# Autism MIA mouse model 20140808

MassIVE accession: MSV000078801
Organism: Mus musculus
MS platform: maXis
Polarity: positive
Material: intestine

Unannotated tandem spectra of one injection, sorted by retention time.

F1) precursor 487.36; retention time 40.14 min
INTENSE, over 50% at m/z 487.36.
MODERATE, 15 to 50% at m/z 140.10, 158.97, 225.23, 226.95, 240.92, 247.14, 261.13, 274.21, 310.32, 311.01, 346.27, 353.14, 373.22, 417.05, 417.25, 447.37, 485.30, 487.31, 487.42.
FAINT, up to 15% at m/z 282.95, 446.01.

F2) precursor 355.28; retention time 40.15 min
INTENSE, over 50% at m/z 355.25, 355.29.
MODERATE, 15 to 50% at m/z 85.43, 107.09, 113.07, 171.99, 177.15, 197.08, 205.19, 222.95, 271.59, 287.25, 296.29, 314.30, 315.53, 331.29, 332.32, 336.30, 338.34, 353.34, 355.14, 355.35.

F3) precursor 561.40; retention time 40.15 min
INTENSE, over 50% at m/z 561.39.
MODERATE, 15 to 50% at m/z 101.77, 210.12, 296.43, 318.94, 354.00, 400.07, 427.28, 488.50, 494.23, 526.30, 526.33, 526.80, 539.01, 555.99, 559.14, 559.38, 559.51, 561.26.
FAINT, up to 15% at m/z 240.93, 495.33, 559.44.

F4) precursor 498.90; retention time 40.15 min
INTENSE, over 50% at m/z 158.97, 226.95.
MODERATE, 15 to 50% at m/z 117.94, 158.99, 195.14, 210.19, 217.11, 217.17, 221.17, 227.95, 328.16, 362.93, 373.22, 431.90, 453.25, 475.39, 495.57, 495.84, 496.33, 497.31, 497.37, 499.28.

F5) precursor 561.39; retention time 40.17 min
INTENSE, over 50% at m/z 559.30, 559.38, 561.40.
MODERATE, 15 to 50% at m/z 142.09, 146.98, 151.99, 184.09, 189.16, 222.15, 240.92, 287.77, 386.10, 429.30, 445.87, 477.38, 523.33, 532.36, 558.40, 559.52, 561.26, 561.36, 561.49.

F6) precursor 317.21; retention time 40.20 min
INTENSE, over 50% at m/z 317.21.
MODERATE, 15 to 50% at m/z 92.85, 135.01, 204.10, 238.21, 249.15, 279.22, 305.21, 315.17, 317.17, 317.25, 317.33, 317.41.
FAINT, up to 15% at m/z 222.27, 244.21, 244.83, 317.11.

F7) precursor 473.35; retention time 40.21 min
INTENSE, over 50% at m/z 473.34.
MODERATE, 15 to 50% at m/z 118.58, 149.03, 152.86, 171.03, 221.10, 226.95, 253.48, 270.98, 271.97, 300.58, 308.16, 341.19, 349.23, 352.01, 362.97, 403.27, 404.32, 433.30, 471.11, 471.25, 473.30.

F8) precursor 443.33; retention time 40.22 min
INTENSE, over 50% at m/z 443.33.
MODERATE, 15 to 50% at m/z 170.24, 235.13, 239.08, 254.13, 317.31, 358.26, 373.23, 385.93, 441.31.
FAINT, up to 15% at m/z 45.40, 136.01, 162.02, 262.13, 302.45, 309.99, 325.21, 349.17, 371.14, 374.21, 376.24, 408.19.

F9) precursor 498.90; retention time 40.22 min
INTENSE, over 50% at m/z 226.95, 362.92.
MODERATE, 15 to 50% at m/z 48.61, 79.77, 158.97, 163.00, 172.11, 213.10, 254.15, 298.02, 317.21, 318.02, 335.32, 356.31, 363.94, 367.21, 429.29, 455.36, 497.20, 497.33, 497.35, 499.23.

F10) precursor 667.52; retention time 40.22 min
INTENSE, over 50% at m/z 664.46, 665.42, 665.91, 667.43, 667.52.
MODERATE, 15 to 50% at m/z 56.17, 136.10, 146.12, 151.11, 199.13, 205.14, 311.29, 312.29, 317.25, 339.11, 487.32, 601.45, 663.53, 665.50, 665.56, 667.34, 667.57.

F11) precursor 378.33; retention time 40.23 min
INTENSE, over 50% at m/z 47.59, 148.86, 168.67, 193.14, 208.35, 213.14, 223.15, 228.89, 311.17, 375.77, 376.32, 378.33.
MODERATE, 15 to 50% at m/z 135.02, 178.12, 193.05, 220.13, 221.14, 238.15, 269.03, 277.28, 308.26, 361.25.

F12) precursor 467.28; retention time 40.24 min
INTENSE, over 50% at m/z 467.27.
MODERATE, 15 to 50% at m/z 98.91, 148.57, 199.13, 217.06, 227.09, 235.17, 251.12, 266.25, 295.32, 311.18, 317.23, 338.12, 392.24, 399.16, 399.23, 429.29, 433.26, 448.32, 451.38, 464.31, 465.24.

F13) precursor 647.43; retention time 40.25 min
INTENSE, over 50% at m/z 373.22, 647.44.
MODERATE, 15 to 50% at m/z 199.16, 226.70, 226.94, 264.27, 305.23, 317.22, 364.22, 446.90, 466.90, 509.18, 533.44, 594.38, 614.40, 626.58, 644.38, 644.69, 645.05, 645.45, 645.50, 647.34.

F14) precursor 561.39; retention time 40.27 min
INTENSE, over 50% at m/z 559.38, 561.40.
MODERATE, 15 to 50% at m/z 125.00, 210.11, 232.93, 255.62, 295.10, 317.21, 344.16, 368.85, 411.40, 422.33, 424.19, 461.00, 473.33, 492.20, 494.67, 497.22, 537.31, 558.38, 559.30, 561.09.

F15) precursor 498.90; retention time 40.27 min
INTENSE, over 50% at m/z 158.96, 226.95, 294.95, 431.34, 499.28.
MODERATE, 15 to 50% at m/z 122.97, 148.79, 153.00, 209.18, 227.95, 293.11, 312.49, 317.21, 362.93, 416.37, 431.29, 478.91, 496.32, 496.81, 496.87, 497.32, 498.80.

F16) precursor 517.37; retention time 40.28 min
INTENSE, over 50% at m/z 317.21, 453.18, 517.37.
MODERATE, 15 to 50% at m/z 131.96, 137.02, 158.96, 176.06, 207.06, 225.09, 226.96, 268.36, 270.97, 302.02, 304.14, 312.13, 337.25, 381.28, 381.31, 514.34, 515.29, 515.35, 517.42.

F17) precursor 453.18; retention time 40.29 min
INTENSE, over 50% at m/z 317.20, 318.20.
MODERATE, 15 to 50% at m/z 102.09, 122.06, 158.63, 223.13, 234.82, 261.02, 266.01, 294.99, 313.28, 319.22, 384.41, 385.26, 399.32, 422.18, 434.27, 436.41, 437.42, 450.76, 453.29, 453.32.

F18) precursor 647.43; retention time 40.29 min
INTENSE, over 50% at m/z 647.43.
MODERATE, 15 to 50% at m/z 106.95, 191.07, 211.00, 240.93, 243.95, 259.25, 262.26, 273.19, 281.26, 289.39, 311.93, 316.22, 419.23, 441.20, 444.28, 531.33, 536.84, 620.90, 643.91, 645.18, 647.53.

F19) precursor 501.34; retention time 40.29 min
INTENSE, over 50% at m/z 501.35.
MODERATE, 15 to 50% at m/z 146.15, 158.97, 188.09, 218.34, 226.02, 226.95, 227.96, 231.13, 298.98, 335.18, 362.94, 427.55, 430.91, 439.57, 459.08, 481.38, 499.32, 499.36, 499.37, 501.03, 501.27.

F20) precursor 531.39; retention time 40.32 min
INTENSE, over 50% at m/z 531.38.
MODERATE, 15 to 50% at m/z 162.93, 202.11, 317.20, 377.27, 429.37, 467.28, 485.38, 509.79, 529.38, 529.78.
FAINT, up to 15% at m/z 221.73, 226.95, 258.19, 362.41, 430.91, 465.38, 487.28, 499.30, 529.35, 531.27, 531.48.

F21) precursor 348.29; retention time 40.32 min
INTENSE, over 50% at m/z 348.29.
MODERATE, 15 to 50% at m/z 82.02, 104.05, 186.11, 253.64, 259.07, 261.22, 279.10, 282.96, 318.16, 346.30, 346.40.
FAINT, up to 15% at m/z 150.42, 234.36, 264.40, 333.80.

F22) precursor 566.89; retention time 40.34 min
INTENSE, over 50% at m/z 158.96, 226.95, 362.93, 430.92.
MODERATE, 15 to 50% at m/z 166.59, 184.08, 227.97, 228.96, 283.25, 295.69, 311.25, 317.21, 317.24, 363.93, 445.23, 498.36, 502.31, 532.35, 533.33, 563.37, 563.60, 564.37.

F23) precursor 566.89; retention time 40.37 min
INTENSE, over 50% at m/z 158.96, 226.95, 362.94, 564.34.
MODERATE, 15 to 50% at m/z 73.71, 93.08, 170.99, 185.93, 226.98, 264.27, 274.11, 294.94, 371.07, 430.84, 430.89, 524.33, 533.32, 546.38, 563.41, 564.39, 565.33, 565.37.

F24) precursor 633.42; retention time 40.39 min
INTENSE, over 50% at m/z 362.93, 430.91, 633.42.
MODERATE, 15 to 50% at m/z 72.16, 149.42, 158.97, 163.92, 286.13, 299.18, 316.18, 356.06, 362.98, 375.79, 427.33, 498.90, 501.43, 562.36, 564.35, 568.45, 588.49, 597.36, 631.51.

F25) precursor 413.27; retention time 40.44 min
INTENSE, over 50% at m/z 413.28.
MODERATE, 15 to 50% at m/z 171.01, 206.29, 248.15, 273.11, 275.16, 285.02, 311.54, 313.19, 331.66, 343.26, 348.28, 349.21, 371.15, 376.31, 376.34, 411.16, 411.32, 413.17, 413.33, 413.40.
FAINT, up to 15% at m/z 357.85.

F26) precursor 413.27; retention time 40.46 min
INTENSE, over 50% at m/z 413.28, 413.32.
MODERATE, 15 to 50% at m/z 89.86, 189.02, 222.02, 222.95, 235.09, 267.25, 289.66, 301.14, 307.57, 311.25, 314.21, 349.22, 376.31, 376.34, 410.27, 411.11, 411.26, 411.29, 411.35, 413.19.

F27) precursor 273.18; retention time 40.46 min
INTENSE, over 50% at m/z 273.18.
MODERATE, 15 to 50% at m/z 157.07, 175.56, 221.04, 232.01, 249.96, 251.17, 257.92, 259.14, 260.13, 271.54, 273.08, 273.34.
FAINT, up to 15% at m/z 169.98, 209.22, 271.04.

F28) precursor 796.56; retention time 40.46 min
INTENSE, over 50% at m/z 51.58, 93.07, 184.07, 287.20, 654.55, 655.57, 785.60, 796.57.
MODERATE, 15 to 50% at m/z 49.91, 119.11, 125.13, 131.09, 137.14, 184.24, 227.03, 362.94, 656.56, 665.51, 730.49, 784.58, 788.64, 794.47.

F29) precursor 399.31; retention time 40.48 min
INTENSE, over 50% at m/z 399.31.
MODERATE, 15 to 50% at m/z 121.11, 226.68, 271.46, 311.29, 325.09, 333.16, 338.35, 360.33, 380.30, 397.28, 397.32.
FAINT, up to 15% at m/z 129.98, 145.06, 227.03, 256.27, 351.27, 360.37, 379.31, 397.23, 397.27, 399.36.

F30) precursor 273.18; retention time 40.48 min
INTENSE, over 50% at m/z 273.18.
MODERATE, 15 to 50% at m/z 135.00, 157.08, 184.58, 217.17, 223.03, 271.05, 271.11, 273.11, 273.13.
FAINT, up to 15% at m/z 174.67, 191.55.

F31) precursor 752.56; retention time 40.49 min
INTENSE, over 50% at m/z 203.18, 361.27, 709.37, 711.38, 749.53, 752.50, 752.55.
MODERATE, 15 to 50% at m/z 131.09, 268.18, 298.24, 300.62, 307.29, 362.27, 369.71, 430.91, 450.44, 487.28, 614.47, 653.15, 710.38, 750.54, 751.02.

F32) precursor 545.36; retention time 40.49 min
INTENSE, over 50% at m/z 545.37.
MODERATE, 15 to 50% at m/z 146.09, 149.04, 226.95, 263.24, 274.17, 293.13, 296.33, 303.19, 359.90, 368.33, 409.15, 460.51, 463.33, 477.28, 477.43, 511.45, 511.81, 543.28, 543.35, 543.40, 545.43.

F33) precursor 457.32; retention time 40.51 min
INTENSE, over 50% at m/z 457.32.
MODERATE, 15 to 50% at m/z 107.08, 122.06, 122.11, 326.02, 357.25, 360.32, 361.32, 361.38, 363.72, 395.20, 412.77, 418.04, 424.52, 455.22, 455.31, 455.34, 457.38.
FAINT, up to 15% at m/z 302.13, 360.75, 364.51, 457.12.

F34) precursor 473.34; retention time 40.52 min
INTENSE, over 50% at m/z 471.11, 473.34.
MODERATE, 15 to 50% at m/z 70.40, 99.06, 111.88, 135.01, 137.01, 145.90, 182.09, 260.20, 287.27, 351.21, 360.35, 365.84, 375.30, 387.75, 403.10, 409.16, 448.22, 457.43, 471.33, 473.27.

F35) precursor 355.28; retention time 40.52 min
INTENSE, over 50% at m/z 113.08, 234.20, 355.28.
MODERATE, 15 to 50% at m/z 63.57, 94.08, 99.82, 101.03, 173.13, 204.43, 231.18, 257.11, 263.24, 290.27, 309.06, 314.30, 321.32, 331.30, 332.31, 332.34, 338.38, 353.16, 355.34.

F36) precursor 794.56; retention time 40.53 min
INTENSE, over 50% at m/z 121.79, 146.99, 163.15, 164.01, 167.98, 184.07, 193.02, 203.19, 261.27, 651.53, 653.54, 654.55, 655.57, 730.96, 790.53, 790.64, 791.54, 792.54, 794.57, 794.63.
MODERATE, 15 to 50% at m/z 98.62, 157.08.

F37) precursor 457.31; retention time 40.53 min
INTENSE, over 50% at m/z 360.33, 457.31.
MODERATE, 15 to 50% at m/z 67.87, 93.07, 101.91, 120.99, 121.04, 122.06, 122.09, 272.33, 362.33, 372.11, 382.27, 388.29, 399.66, 401.34, 454.25, 455.27, 455.33, 457.43.
FAINT, up to 15% at m/z 417.22, 455.45.

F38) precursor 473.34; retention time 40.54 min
INTENSE, over 50% at m/z 360.32, 473.34.
MODERATE, 15 to 50% at m/z 116.87, 135.00, 135.05, 144.01, 146.05, 153.01, 198.07, 200.00, 202.09, 270.98, 273.17, 285.02, 311.22, 315.16, 367.58, 471.11, 471.27, 471.32, 471.37, 473.27.

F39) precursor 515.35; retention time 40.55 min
INTENSE, over 50% at m/z 515.35.
MODERATE, 15 to 50% at m/z 151.03, 176.06, 261.14, 271.02, 308.23, 331.24, 371.10, 382.36, 444.45, 449.17, 489.47, 512.32, 512.83, 513.35, 513.45.
FAINT, up to 15% at m/z 376.33, 451.25, 458.30, 459.32, 461.10, 513.26.

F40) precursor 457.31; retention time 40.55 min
INTENSE, over 50% at m/z 457.31.
MODERATE, 15 to 50% at m/z 122.05, 134.74, 163.67, 205.01, 218.94, 265.10, 306.15, 347.18, 360.32, 360.33, 361.33, 393.19, 413.29, 433.65, 436.40, 455.21, 455.32, 457.39.
FAINT, up to 15% at m/z 171.65, 283.27, 405.28.

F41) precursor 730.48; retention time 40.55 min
INTENSE, over 50% at m/z 730.48.
MODERATE, 15 to 50% at m/z 132.41, 146.12, 147.11, 184.08, 199.01, 207.61, 243.14, 313.68, 518.50, 579.95, 663.48, 665.35, 665.49, 665.51, 666.50, 667.54, 685.44, 727.99, 728.26, 728.46, 728.97.

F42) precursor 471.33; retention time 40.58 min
INTENSE, over 50% at m/z 75.23, 244.09, 270.98, 403.33, 471.33.
MODERATE, 15 to 50% at m/z 61.04, 135.05, 172.11, 207.03, 226.96, 230.55, 261.13, 342.18, 360.34, 390.25, 402.70, 409.27, 425.30, 469.31, 469.38, 469.39, 471.28.

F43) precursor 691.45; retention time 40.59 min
INTENSE, over 50% at m/z 123.53, 689.51, 691.46, 691.52.
MODERATE, 15 to 50% at m/z 78.51, 184.08, 284.93, 313.17, 320.20, 339.30, 341.24, 360.33, 365.15, 413.31, 495.31, 562.31, 619.57, 658.42, 677.50, 688.62, 691.58, 691.63.

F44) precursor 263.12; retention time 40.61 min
INTENSE, over 50% at m/z 261.14, 263.13.
MODERATE, 15 to 50% at m/z 81.06, 98.95, 136.06, 165.52, 205.13, 209.17, 248.17, 249.12, 251.14, 263.17, 263.23.
FAINT, up to 15% at m/z 119.08.

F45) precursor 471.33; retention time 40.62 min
INTENSE, over 50% at m/z 471.33.
MODERATE, 15 to 50% at m/z 126.74, 135.05, 175.11, 217.03, 264.16, 265.96, 355.49, 368.35, 399.26, 400.27, 403.33, 405.23, 469.30, 471.20.
FAINT, up to 15% at m/z 56.12, 174.97, 335.08, 432.14, 452.37, 468.30, 469.41.

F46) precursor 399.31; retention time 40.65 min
INTENSE, over 50% at m/z 399.31.
MODERATE, 15 to 50% at m/z 363.26, 367.14, 397.30.
FAINT, up to 15% at m/z 129.99, 149.14, 177.14, 184.08, 192.10, 197.99, 245.22, 249.27, 265.97, 300.20, 331.22, 335.20, 338.34, 368.39, 382.29, 397.22, 397.27, 399.22.

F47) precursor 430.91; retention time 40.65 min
INTENSE, over 50% at m/z 226.95, 429.32.
MODERATE, 15 to 50% at m/z 58.47, 129.98, 158.97, 163.14, 173.70, 181.05, 197.01, 203.53, 240.97, 338.13, 360.32, 362.31, 365.17, 403.14, 410.34, 428.30, 428.33, 429.26, 431.21, 431.29.

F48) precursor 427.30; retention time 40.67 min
INTENSE, over 50% at m/z 427.30.
MODERATE, 15 to 50% at m/z 226.95, 425.29.
FAINT, up to 15% at m/z 125.00, 132.99, 158.97, 159.48, 167.05, 203.71, 261.90, 270.93, 302.17, 302.85, 338.28, 340.19, 357.25, 404.16, 407.29, 407.84, 424.28, 424.68, 427.25.

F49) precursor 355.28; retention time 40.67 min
INTENSE, over 50% at m/z 355.29.
MODERATE, 15 to 50% at m/z 81.51, 111.11, 125.15, 144.08, 162.21, 253.30, 260.66, 288.14, 299.13, 313.29, 313.34, 332.30, 335.32, 338.34, 340.35, 343.24, 353.27, 353.32, 355.35.
FAINT, up to 15% at m/z 84.12, 321.32.

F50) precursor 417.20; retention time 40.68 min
INTENSE, over 50% at m/z 349.21.
MODERATE, 15 to 50% at m/z 116.06, 195.47, 213.08, 316.19, 317.24, 341.43, 347.19, 350.21, 382.82, 414.27, 415.31, 417.39.
FAINT, up to 15% at m/z 101.41, 111.07, 242.34, 242.42, 323.07, 346.23, 351.23, 417.28, 417.31.

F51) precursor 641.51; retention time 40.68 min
INTENSE, over 50% at m/z 262.25, 641.50.
MODERATE, 15 to 50% at m/z 76.82, 137.01, 157.10, 177.00, 303.08, 311.29, 360.33, 467.32, 485.19, 502.17, 526.83, 553.51, 555.42, 638.13, 639.41, 641.35, 641.42, 641.44, 641.46, 641.57.

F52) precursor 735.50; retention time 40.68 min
INTENSE, over 50% at m/z 667.53, 668.53, 731.47, 732.47, 733.52, 735.48.
MODERATE, 15 to 50% at m/z 184.08, 197.13, 219.74, 224.13, 293.29, 341.30, 483.66, 572.30, 577.36, 633.45, 665.52, 666.53, 731.46, 732.55, 733.45, 733.58.

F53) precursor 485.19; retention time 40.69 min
INTENSE, over 50% at m/z 349.21, 482.30, 482.81.
MODERATE, 15 to 50% at m/z 51.84, 117.05, 146.12, 265.85, 349.15, 349.28, 350.22, 351.21, 383.24, 437.29, 450.25, 482.77, 483.33, 483.36, 485.12, 485.21, 485.27, 485.34, 485.38.

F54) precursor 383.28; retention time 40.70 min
INTENSE, over 50% at m/z 383.28.
MODERATE, 15 to 50% at m/z 136.31, 333.28, 381.30.
FAINT, up to 15% at m/z 114.03, 118.76, 175.90, 216.99, 218.19, 238.13, 255.74, 259.74, 317.02, 322.51, 350.16, 362.25, 374.75, 379.47, 380.22, 381.22, 383.13, 383.36.

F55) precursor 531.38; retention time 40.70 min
INTENSE, over 50% at m/z 531.39.
MODERATE, 15 to 50% at m/z 135.00, 226.26, 397.18, 439.76, 477.20, 529.34, 529.37, 531.28.
FAINT, up to 15% at m/z 140.15, 209.17, 245.75, 273.16, 319.23, 394.36, 407.34, 417.19, 424.36, 473.31, 475.30, 531.44, 531.48.

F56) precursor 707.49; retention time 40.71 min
INTENSE, over 50% at m/z 707.49.
MODERATE, 15 to 50% at m/z 159.14, 169.65, 184.07, 196.11, 244.06, 489.49, 597.34, 641.51, 643.54, 705.43, 705.48, 705.54, 705.62.
FAINT, up to 15% at m/z 262.27, 311.29, 349.21, 363.29, 696.48, 703.54, 703.63, 707.18.

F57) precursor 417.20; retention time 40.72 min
INTENSE, over 50% at m/z 349.22.
MODERATE, 15 to 50% at m/z 269.86, 350.22, 417.18, 417.26.
FAINT, up to 15% at m/z 72.44, 72.73, 264.08, 297.29, 299.00, 300.13, 319.18, 326.53, 350.28, 352.34, 356.22, 357.08, 400.44, 414.27, 415.00, 415.32, 417.30.

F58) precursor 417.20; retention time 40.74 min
INTENSE, over 50% at m/z 349.21.
MODERATE, 15 to 50% at m/z 348.83, 350.21, 417.26.
FAINT, up to 15% at m/z 73.52, 75.79, 124.65, 285.91, 289.06, 308.35, 320.26, 347.21, 350.26, 352.21, 352.35, 375.18, 390.23, 414.28, 415.28, 415.31, 415.41, 417.32.

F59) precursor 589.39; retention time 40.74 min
INTENSE, over 50% at m/z 589.40.
MODERATE, 15 to 50% at m/z 587.42, 589.48.
FAINT, up to 15% at m/z 146.12, 204.10, 280.29, 281.25, 301.26, 319.20, 336.22, 399.27, 416.62, 425.27, 458.24, 483.35, 554.36, 555.73, 586.97, 587.34, 587.38, 587.54, 589.55.

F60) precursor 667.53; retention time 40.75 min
INTENSE, over 50% at m/z 664.43, 664.47, 665.52, 667.53.
MODERATE, 15 to 50% at m/z 160.98, 247.20, 264.94, 270.96, 270.99, 309.28, 311.29, 342.08, 360.33, 371.16, 529.21, 601.56, 663.46, 664.95, 665.42, 665.46, 665.50, 667.81.

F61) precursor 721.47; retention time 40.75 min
INTENSE, over 50% at m/z 721.48.
MODERATE, 15 to 50% at m/z 147.63, 164.01, 215.65, 278.13, 285.17, 287.84, 305.87, 325.55, 360.33, 399.74, 400.02, 405.12, 554.37, 577.52, 585.13, 611.42, 685.43, 686.47, 707.20, 719.09, 719.49.

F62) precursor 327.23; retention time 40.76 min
INTENSE, over 50% at m/z 327.22.
MODERATE, 15 to 50% at m/z 57.39, 207.73, 228.91, 288.92, 325.15, 325.21, 325.28, 327.12, 327.15.
FAINT, up to 15% at m/z 102.04, 254.87.

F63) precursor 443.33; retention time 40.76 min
INTENSE, over 50% at m/z 443.34.
MODERATE, 15 to 50% at m/z 158.96, 261.13, 315.29, 343.15, 357.15, 372.28, 386.14, 403.32, 424.47, 441.30, 441.30, 441.32, 441.39, 443.02, 443.22.
FAINT, up to 15% at m/z 194.19, 321.09, 371.15, 374.29, 375.90, 443.26.
